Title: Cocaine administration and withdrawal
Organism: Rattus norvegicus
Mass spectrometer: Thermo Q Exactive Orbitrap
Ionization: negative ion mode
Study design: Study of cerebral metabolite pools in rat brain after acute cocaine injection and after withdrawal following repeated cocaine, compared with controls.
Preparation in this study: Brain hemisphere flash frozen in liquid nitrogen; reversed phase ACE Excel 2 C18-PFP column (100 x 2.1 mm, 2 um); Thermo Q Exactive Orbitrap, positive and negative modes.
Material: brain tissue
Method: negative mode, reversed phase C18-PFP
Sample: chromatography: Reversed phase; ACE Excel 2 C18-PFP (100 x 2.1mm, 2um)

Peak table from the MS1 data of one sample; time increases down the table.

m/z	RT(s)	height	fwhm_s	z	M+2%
991.0	346	9.0e3	3	1	-
698.8	346	8.3e3	6	-	-
954.6	346	7.2e3	2	-	-
757.8	346	7.0e3	5	-	-
642.6	346	5.9e3	5	-	-
663.7	347	1.8e4	3	-	-
938.6	347	1.5e4	5	-	-
682.4	347	1.3e4	6	-	-
981.3	347	1.3e4	4	1	-
323.3	347	1.2e4	3	-	-
433.4	347	9.3e3	3	-	-
846.9	347	9.0e3	3	-	-
400.4	347	8.2e3	3	-	-
734.3	347	8.2e3	5	-	-
250.5	347	7.3e3	3	-	-
746.5	347	6.1e3	2	-	-
599.5	347	5.7e3	6	-	-
840.0	347	1.8e4	7	-	-
690.6	347	1.8e4	12	-	-
669.1	347	1.8e4	2	-	-
662.8	347	1.4e4	4	-	-
985.8	347	1.4e4	11	-	-
408.1	347	1.3e4	3	-	-
593.5	347	1.3e4	3	-	-
794.2	347	1.1e4	10	-	-
707.9	347	1.1e4	4	-	-
665.9	347	1.1e4	9	-	-
394.5	347	1.0e4	4	-	-
856.9	347	9.2e3	2	-	-
239.2	347	8.8e3	2	-	-
988.9	347	7.9e3	8	-	-
398.4	347	6.6e3	5	-	-
940.0	347	6.3e3	4	-	-
758.5	347	6.2e3	6	-	-
491.4	347	5.7e3	4	-	-
730.0	348	3.0e4	4	-	-
916.4	348	2.1e4	10	-	-
417.4	348	1.9e4	3	-	-
706.6	348	1.6e4	10	-	-
926.1	348	1.2e4	12	-	-
